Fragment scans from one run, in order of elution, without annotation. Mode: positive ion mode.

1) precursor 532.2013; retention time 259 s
INTENSE, 50-100%: 191.070
MODERATE, 10-50%: 353.125, 189.053
FAINT, 0-10%: 317.110, 300.163, 257.078, 256.070, 243.105, 239.066, 192.077, 191.032, 161.062, 146.066, 139.131, 127.038, 97.027, 85.027, 69.034

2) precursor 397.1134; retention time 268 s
INTENSE, 50-100%: 189.056
MODERATE, 10-50%: 235.058, 217.049, 190.057
FAINT, 0-10%: 397.110, 271.970, 236.058, 219.976, 218.160, 193.964, 190.080, 188.098, 178.089, 151.041, 149.132, 145.118

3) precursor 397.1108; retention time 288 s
INTENSE, 50-100%: 235.060
MODERATE, 10-50%: 236.062, 190.062, 151.042
FAINT, 0-10%: 317.979, 236.108, 224.988, 218.057, 193.050, 191.069, 179.898, 135.082, 132.100, 117.044, 111.005, 110.877, 83.012, 77.040

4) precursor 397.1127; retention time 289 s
INTENSE, 50-100%: 235.061
MODERATE, 10-50%: 236.064, 151.040
FAINT, 0-10%: 395.139, 237.064, 219.063, 217.050, 193.051, 191.070, 190.062, 161.056, 153.018, 107.084, 85.030, 80.021, 67.015

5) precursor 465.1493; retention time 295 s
INTENSE, 50-100%: 303.086, 151.038
MODERATE, 10-50%: 318.042, 287.064, 267.023, 210.992, 197.059, 195.082, 163.071, 161.059, 153.056, 147.060, 123.043, 88.041
FAINT, 0-10%: 304.087, 302.075, 229.104, 68.999

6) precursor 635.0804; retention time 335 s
INTENSE, 50-100%: 345.006, 343.997
MODERATE, 10-50%: 635.081, 500.038, 498.058, 497.056, 483.044, 482.031, 357.007, 346.009, 342.995, 314.994, 123.043
FAINT, 0-10%: 421.009, 347.008, 211.973, 210.968, 193.961

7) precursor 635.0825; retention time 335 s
INTENSE, 50-100%: 345.004, 343.999
MODERATE, 10-50%: 501.046, 497.055, 483.032, 482.029, 357.002, 346.005, 329.014, 317.005, 301.985, 232.963, 223.979, 210.967, 205.967
FAINT, 0-10%: 359.018, 326.998, 314.996

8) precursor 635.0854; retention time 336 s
INTENSE, 50-100%: 343.997
MODERATE, 10-50%: 483.036, 482.028, 346.008, 345.004, 326.995, 314.994, 301.987, 123.044
FAINT, 0-10%: 500.042, 497.049, 496.050, 466.026, 404.040, 331.999, 328.002, 233.046, 214.983

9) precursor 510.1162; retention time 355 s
INTENSE, 50-100%: 261.020
MODERATE, 10-50%: 510.123, 381.075, 363.064, 318.062, 279.034, 262.028, 260.040, 236.009, 233.029, 220.963, 220.053, 218.052, 177.055, 151.040, 123.047, 115.953, 109.028

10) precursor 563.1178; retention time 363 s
INTENSE, 50-100%: 393.094, 259.060
MODERATE, 10-50%: 563.124, 412.105, 393.138, 319.097, 272.066, 271.059, 260.061, 255.070, 247.065, 217.049, 207.065, 189.052, 187.035, 163.040, 153.018, 123.045

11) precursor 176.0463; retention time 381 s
INTENSE, 50-100%: 176.046
MODERATE, 10-50%: 158.034, 148.051, 147.043, 105.047, 103.049, 90.046
FAINT, 0-10%: 149.075, 145.025, 121.027, 117.030, 116.059, 107.050, 102.045, 94.042, 91.053, 81.926, 76.032

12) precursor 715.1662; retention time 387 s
INTENSE, 50-100%: 127.038
MODERATE, 10-50%: 715.165, 427.105, 409.092, 301.066, 299.054, 289.092, 289.072, 287.055, 275.055, 271.063, 247.061, 243.059, 233.045, 229.051, 163.037, 137.024, 123.044

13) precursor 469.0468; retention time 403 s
INTENSE, 50-100%: 153.018
MODERATE, 10-50%: 306.973, 283.051, 257.038, 240.976, 137.059, 99.042
FAINT, 0-10%: 363.118, 355.982, 305.968, 267.016, 262.966, 244.044, 233.754, 183.071, 169.079, 154.020, 79.020

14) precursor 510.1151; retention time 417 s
INTENSE, 50-100%: 153.018, 123.043
MODERATE, 10-50%: 405.055, 285.057, 282.063, 273.055, 271.055, 264.054, 247.059, 187.039, 163.039, 127.036
FAINT, 0-10%: 289.071, 283.063, 245.042, 179.031, 135.042, 119.049

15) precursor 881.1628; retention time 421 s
INTENSE, 50-100%: 153.017
MODERATE, 10-50%: 563.123, 441.082, 271.059, 151.039
FAINT, 0-10%: 881.175, 541.115, 415.078, 409.091, 407.077, 331.046, 303.047, 299.056, 287.054, 259.058, 247.060, 154.021, 123.044

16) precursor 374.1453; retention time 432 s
INTENSE, 50-100%: 149.023
MODERATE, 10-50%: 195.064, 150.027
FAINT, 0-10%: 180.085, 178.055, 177.055, 121.028, 81.032, 55.049

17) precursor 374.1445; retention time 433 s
INTENSE, 50-100%: 149.023
MODERATE, 10-50%: 195.065, 150.025
FAINT, 0-10%: 177.054

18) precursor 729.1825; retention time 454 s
INTENSE, 50-100%: 427.105, 247.059, 163.037, 153.017, 127.038, 123.044
MODERATE, 10-50%: 409.092, 301.068, 289.071, 287.055, 275.053, 272.064, 271.058, 259.056, 203.035, 151.038, 139.040, 135.043

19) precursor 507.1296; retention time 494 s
INTENSE, 50-100%: 345.076, 317.082
MODERATE, 10-50%: 507.128, 346.084, 254.059
FAINT, 0-10%: 356.139, 355.085, 344.105, 317.140, 282.105, 281.101, 253.058, 241.073, 235.041, 229.071, 181.050, 177.051, 153.067

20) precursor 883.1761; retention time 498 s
INTENSE, 50-100%: 271.060, 153.018
MODERATE, 10-50%: 883.184, 441.082, 409.096, 331.045, 303.053, 295.064, 289.066, 287.052, 247.061, 179.034, 154.020, 123.044
FAINT, 0-10%: 421.087, 299.053, 291.086, 151.040

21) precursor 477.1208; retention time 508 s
INTENSE, 50-100%: 317.065, 303.049
MODERATE, 10-50%: 477.118, 475.115, 302.040, 205.046, 204.985, 147.053, 123.042, 113.024, 85.028, 81.036
FAINT, 0-10%: 317.023, 285.040, 274.046, 153.020, 135.004, 97.027

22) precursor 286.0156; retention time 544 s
INTENSE, 50-100%: 272.997, 262.995, 244.988, 218.975, 216.997
MODERATE, 10-50%: 278.996, 270.980, 261.953, 243.978, 228.970, 213.054, 204.969, 198.984, 154.022, 153.022, 115.054, 90.947, 57.941

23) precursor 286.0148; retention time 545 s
INTENSE, 50-100%: 263.003, 245.991, 244.991, 228.969, 218.973, 115.055
MODERATE, 10-50%: 286.017, 281.014, 276.982, 261.993, 248.977, 247.978, 242.986, 155.060, 153.016, 132.058, 116.058, 72.937

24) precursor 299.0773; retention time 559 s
INTENSE, 50-100%: 153.018
MODERATE, 10-50%: 154.021, 143.033, 79.017
FAINT, 0-10%: 255.215, 223.030, 199.123, 161.099, 149.097, 142.075, 133.087, 127.042, 107.010, 101.027, 83.061, 57.084, 57.069, 51.022

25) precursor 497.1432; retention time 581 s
INTENSE, 50-100%: 139.039
MODERATE, 10-50%: 207.068, 119.051, 89.864
FAINT, 0-10%: 467.122, 359.121, 313.741, 274.074, 208.072, 199.071, 175.039, 157.038, 140.042, 123.043, 122.085, 92.058, 82.026

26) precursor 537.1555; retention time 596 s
INTENSE, 50-100%: 375.112
MODERATE, 10-50%: 452.057, 376.110, 375.154, 362.944, 360.085, 345.058, 105.042
FAINT, 0-10%: 456.255, 377.102, 376.145, 347.063, 345.130, 343.212, 342.066, 272.041, 180.839, 175.073

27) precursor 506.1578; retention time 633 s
INTENSE, 50-100%: 344.103
MODERATE, 10-50%: 345.109, 343.099, 173.071, 144.057
FAINT, 0-10%: 409.101, 353.096, 344.037, 343.159, 343.036, 329.106, 323.075, 301.091, 232.079, 203.140, 189.049, 177.056, 129.051

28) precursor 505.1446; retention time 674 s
INTENSE, 50-100%: 343.095
MODERATE, 10-50%: 345.104, 345.070, 344.100
FAINT, 0-10%: 445.089, 429.101, 397.021, 390.959, 330.082, 328.126, 317.077, 300.081, 297.092, 277.084, 268.303, 207.060, 175.145

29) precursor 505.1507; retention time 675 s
INTENSE, 50-100%: 343.097
MODERATE, 10-50%: 505.146, 344.106
FAINT, 0-10%: 445.088, 397.068, 351.086, 349.221, 345.104, 345.075, 344.143, 343.164, 332.215, 297.086, 240.064, 201.016, 186.222, 153.021, 109.101

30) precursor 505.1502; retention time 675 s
INTENSE, 50-100%: 343.096
MODERATE, 10-50%: 505.152, 345.082, 344.102, 342.751, 189.057, 164.099
FAINT, 0-10%: 427.059, 346.088, 345.110, 342.083, 315.104, 314.097, 300.086, 277.087, 199.144, 147.042, 111.006

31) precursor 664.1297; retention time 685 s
INTENSE, 50-100%: 488.096
MODERATE, 10-50%: 664.126, 489.098
FAINT, 0-10%: 662.367, 662.115, 503.329, 502.323, 407.154, 388.140, 285.028, 203.068, 188.073, 166.023, 163.051, 133.053, 123.046, 85.027, 59.933

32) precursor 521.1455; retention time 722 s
INTENSE, 50-100%: 359.091, 317.078
MODERATE, 10-50%: 521.148, 405.094, 360.097, 331.092, 318.095, 316.071, 85.030
FAINT, 0-10%: 365.220, 361.112, 360.288, 319.061, 317.133, 286.098, 275.068, 179.031, 137.054

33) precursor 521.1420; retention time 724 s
INTENSE, 50-100%: 359.090, 317.079
MODERATE, 10-50%: 360.094, 318.086, 316.072
FAINT, 0-10%: 343.098, 339.055, 332.099, 331.100, 319.087, 316.901, 301.083, 289.042, 287.107, 227.055, 183.066, 129.102, 85.026

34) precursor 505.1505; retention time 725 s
INTENSE, 50-100%: 343.095
MODERATE, 10-50%: 344.103, 315.101
FAINT, 0-10%: 413.097, 400.082, 346.086, 212.896, 180.063, 162.041, 83.051, 81.069

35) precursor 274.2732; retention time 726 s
INTENSE, 50-100%: 274.276
MODERATE, 10-50%: 215.034, 105.047, 103.062, 88.076, 85.099
FAINT, 0-10%: 257.268, 256.268, 231.249, 181.203, 159.043, 148.045, 108.091, 107.089, 91.053, 57.030, 45.053

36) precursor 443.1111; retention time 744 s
INTENSE, 50-100%: 291.065
MODERATE, 10-50%: 443.116, 292.070, 279.064, 153.018, 135.043
FAINT, 0-10%: 331.044, 306.049, 293.078, 275.068, 264.077, 263.073, 247.076, 237.058, 235.066, 234.160, 139.051, 135.114

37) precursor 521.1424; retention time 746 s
INTENSE, 50-100%: 359.092, 317.079
MODERATE, 10-50%: 445.063, 367.026, 361.097, 360.092, 318.081, 280.050
FAINT, 0-10%: 490.085, 359.144, 346.079, 339.052, 331.096, 205.124, 193.045, 175.072, 140.039, 127.876

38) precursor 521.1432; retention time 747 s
INTENSE, 50-100%: 359.090, 317.080
MODERATE, 10-50%: 360.096, 316.074
FAINT, 0-10%: 521.141, 388.098, 361.121, 361.095, 359.293, 332.099, 319.087, 319.057, 318.082, 289.085, 255.027, 117.952

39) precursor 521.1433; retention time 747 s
INTENSE, 50-100%: 359.092, 317.080
MODERATE, 10-50%: 360.093, 331.099
FAINT, 0-10%: 521.144, 361.099, 349.920, 346.087, 318.081, 316.079, 309.063, 291.030, 273.138, 258.042, 169.106, 167.112, 157.051, 123.047

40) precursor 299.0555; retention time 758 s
INTENSE, 50-100%: 299.057
MODERATE, 10-50%: 197.062, 169.066, 141.069
FAINT, 0-10%: 286.977, 244.182, 212.802, 211.041, 200.049, 198.060, 196.056, 189.053, 187.076, 170.070, 145.065, 125.059, 121.103, 105.071

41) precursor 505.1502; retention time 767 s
INTENSE, 50-100%: 343.093
MODERATE, 10-50%: 505.152, 344.104
FAINT, 0-10%: 473.083, 446.091, 427.291, 346.197, 345.103, 343.196, 261.122, 211.097, 206.127, 168.096, 163.034, 151.072, 137.025

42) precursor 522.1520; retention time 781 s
INTENSE, 50-100%: 361.103, 360.099
MODERATE, 10-50%: 362.109, 359.093, 346.086, 344.099, 343.091
FAINT, 0-10%: 505.382, 468.370, 346.130, 342.088, 332.101, 315.099, 294.222, 286.091, 181.064, 174.070, 85.027

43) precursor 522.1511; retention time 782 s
INTENSE, 50-100%: 360.097
MODERATE, 10-50%: 361.107, 359.093, 346.080, 344.102
FAINT, 0-10%: 362.102, 343.799, 343.116, 343.092, 333.109, 332.094, 331.094, 318.085, 315.098, 288.073, 263.074, 224.090, 97.028

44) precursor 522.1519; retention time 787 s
INTENSE, 50-100%: 361.104, 360.098
MODERATE, 10-50%: 359.087, 343.094
FAINT, 0-10%: 486.349, 439.836, 362.105, 350.247, 346.077, 344.101, 334.113, 333.108, 331.099, 315.091, 313.091, 295.957, 241.106, 160.042

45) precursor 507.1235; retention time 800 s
INTENSE, 50-100%: 345.074
MODERATE, 10-50%: 417.391, 346.082, 344.085, 343.091, 318.091, 317.083, 304.874, 119.103, 99.041, 84.045
FAINT, 0-10%: 507.126, 505.099, 345.149, 345.110, 302.094, 270.891, 187.859

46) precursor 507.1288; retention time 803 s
INTENSE, 50-100%: 345.076
MODERATE, 10-50%: 346.076, 317.085
FAINT, 0-10%: 507.134, 444.096, 366.022, 359.983, 345.132, 344.972, 329.975, 329.226, 329.088, 318.078, 202.079, 173.096, 129.091, 127.038, 121.063

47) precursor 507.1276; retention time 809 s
INTENSE, 50-100%: 345.076, 317.081
MODERATE, 10-50%: 346.078
FAINT, 0-10%: 347.085, 344.094, 318.087

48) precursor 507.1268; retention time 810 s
INTENSE, 50-100%: 345.076
MODERATE, 10-50%: 346.079, 317.080
FAINT, 0-10%: 318.129, 318.086, 136.071

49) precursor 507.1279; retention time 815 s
INTENSE, 50-100%: 345.075
MODERATE, 10-50%: 346.078, 317.081
FAINT, 0-10%: 507.129, 347.083, 344.105, 319.090, 318.087

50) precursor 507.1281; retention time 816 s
INTENSE, 50-100%: 345.075
MODERATE, 10-50%: 346.080, 317.079
FAINT, 0-10%: 507.130, 347.081, 318.085

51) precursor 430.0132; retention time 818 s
INTENSE, 50-100%: 430.014
MODERATE, 10-50%: 402.019, 289.049, 274.965, 270.979, 260.982, 242.983, 241.976, 233.996, 232.989, 231.982, 159.991, 127.074, 67.885
FAINT, 0-10%: 404.014, 239.975, 214.976, 152.078

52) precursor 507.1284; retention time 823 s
INTENSE, 50-100%: 345.076
MODERATE, 10-50%: 346.080, 317.080
FAINT, 0-10%: 318.084

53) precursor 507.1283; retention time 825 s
INTENSE, 50-100%: 345.075
MODERATE, 10-50%: 346.079, 317.080
FAINT, 0-10%: 507.128, 347.082, 318.084

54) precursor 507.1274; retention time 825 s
INTENSE, 50-100%: 345.075
MODERATE, 10-50%: 346.080, 317.080
FAINT, 0-10%: 507.127, 318.083

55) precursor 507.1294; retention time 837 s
INTENSE, 50-100%: 345.075
MODERATE, 10-50%: 346.079, 317.079
FAINT, 0-10%: 507.129, 344.102, 318.141, 318.082, 316.098, 287.833, 271.031, 233.036, 212.080, 168.879

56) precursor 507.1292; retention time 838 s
INTENSE, 50-100%: 345.076
MODERATE, 10-50%: 346.078, 344.109, 317.080
FAINT, 0-10%: 507.122, 446.079, 347.120, 345.105, 343.100, 318.114, 318.082, 165.982, 152.051, 133.105

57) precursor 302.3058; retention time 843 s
INTENSE, 50-100%: 302.302
MODERATE, 10-50%: 284.296, 85.098
FAINT, 0-10%: 257.761, 216.815, 191.035, 124.119, 122.104, 106.084, 102.091, 88.073, 70.064, 58.069, 55.056, 48.975

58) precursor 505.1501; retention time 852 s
INTENSE, 50-100%: 344.104, 343.098
MODERATE, 10-50%: 505.146, 346.079, 345.107, 345.080
FAINT, 0-10%: 446.796, 346.107, 343.206, 343.173, 317.101, 317.078, 315.108, 134.167

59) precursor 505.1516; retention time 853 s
INTENSE, 50-100%: 344.103, 343.097
MODERATE, 10-50%: 345.103, 345.076, 317.082, 185.093
FAINT, 0-10%: 357.132, 344.918, 343.197, 342.967, 330.081, 315.107, 301.089, 300.080, 282.056, 192.107

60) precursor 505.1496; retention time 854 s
INTENSE, 50-100%: 344.105, 343.097
MODERATE, 10-50%: 345.108, 345.077, 317.084
FAINT, 0-10%: 505.155, 366.919, 346.078, 331.098, 328.099, 327.091, 300.070, 283.977, 269.091, 236.276, 183.910, 95.027, 73.048

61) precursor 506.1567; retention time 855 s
INTENSE, 50-100%: 344.103, 343.096
MODERATE, 10-50%: 345.106
FAINT, 0-10%: 345.145, 345.075, 338.123, 315.100

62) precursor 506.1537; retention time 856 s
INTENSE, 50-100%: 344.103, 343.097
MODERATE, 10-50%: 345.106
FAINT, 0-10%: 506.157, 346.111, 330.085, 301.082, 101.026, 80.079

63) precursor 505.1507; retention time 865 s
INTENSE, 50-100%: 344.101, 343.096
MODERATE, 10-50%: 472.070, 434.050, 345.100, 345.073, 342.727, 329.075, 317.075, 295.064, 189.062
FAINT, 0-10%: 488.387, 471.082, 430.089, 335.050, 317.125, 281.131, 269.103

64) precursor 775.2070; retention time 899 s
INTENSE, 50-100%: 461.101
MODERATE, 10-50%: 775.204, 624.162, 623.156, 615.152, 613.148, 463.108, 462.108
FAINT, 0-10%: 624.258, 614.158, 612.146, 554.437, 473.111, 463.181, 461.212, 461.151, 460.085, 116.050

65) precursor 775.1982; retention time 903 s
INTENSE, 50-100%: 461.104
MODERATE, 10-50%: 775.202, 624.149, 623.163, 614.152, 613.141, 462.106
FAINT, 0-10%: 658.324, 549.138, 543.006, 462.800, 460.070, 449.103, 378.029, 355.020, 315.158, 185.127

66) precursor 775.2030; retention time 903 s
INTENSE, 50-100%: 461.102
MODERATE, 10-50%: 775.209, 625.159, 624.170, 623.181, 623.153, 613.147, 612.151, 462.104
FAINT, 0-10%: 773.203, 616.168, 614.163, 611.281, 548.121, 463.108, 460.083, 449.137

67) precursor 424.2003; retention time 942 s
INTENSE, 50-100%: 424.201, 136.065, 133.099
MODERATE, 10-50%: 363.112, 350.718, 341.190, 313.041, 218.106, 201.994, 144.091, 71.084

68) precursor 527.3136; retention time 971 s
INTENSE, 50-100%: 113.108
MODERATE, 10-50%: 115.108, 99.110
FAINT, 0-10%: 467.237, 465.978, 397.683, 351.038, 267.004, 161.061

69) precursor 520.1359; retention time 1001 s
INTENSE, 50-100%: 358.083
MODERATE, 10-50%: 359.088, 329.082
FAINT, 0-10%: 360.088, 357.079, 330.088

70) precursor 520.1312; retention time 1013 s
INTENSE, 50-100%: 358.083
MODERATE, 10-50%: 359.087, 358.164, 329.085
FAINT, 0-10%: 437.902, 368.037, 359.002, 357.066, 330.090, 329.123, 313.104, 313.077, 301.083, 201.082, 191.070, 145.048, 141.966, 120.091

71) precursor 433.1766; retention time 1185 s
INTENSE, 50-100%: 119.084
MODERATE, 10-50%: 141.966, 125.059
FAINT, 0-10%: 431.351, 228.876, 191.974, 178.973, 177.087, 173.021, 152.082, 151.078, 137.046, 120.089, 83.089

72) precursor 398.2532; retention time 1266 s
INTENSE, 50-100%: 171.138, 149.060
MODERATE, 10-50%: 339.199, 245.072, 210.966, 154.941, 149.080, 105.034, 101.094, 57.069
FAINT, 0-10%: 335.301, 269.171, 192.096, 172.139, 141.110, 123.114, 97.064, 74.942

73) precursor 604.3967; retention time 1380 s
INTENSE, 50-100%: 579.262, 547.237, 519.238
MODERATE, 10-50%: 604.396, 600.491, 580.271, 547.273, 508.288, 491.205, 487.213, 475.218, 473.189, 447.217, 446.213, 433.200, 374.192, 322.107, 283.096

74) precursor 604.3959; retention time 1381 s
INTENSE, 50-100%: 604.399, 547.236, 519.236, 322.108
MODERATE, 10-50%: 579.261, 533.219, 491.209, 489.220, 477.220, 475.212, 474.198, 461.194, 447.214, 445.201, 433.209, 323.103, 322.149, 189.077

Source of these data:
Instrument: Bruker Daltonics maXis series
Run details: method: concentrated injection, positive mode; run type: pooled QC
Data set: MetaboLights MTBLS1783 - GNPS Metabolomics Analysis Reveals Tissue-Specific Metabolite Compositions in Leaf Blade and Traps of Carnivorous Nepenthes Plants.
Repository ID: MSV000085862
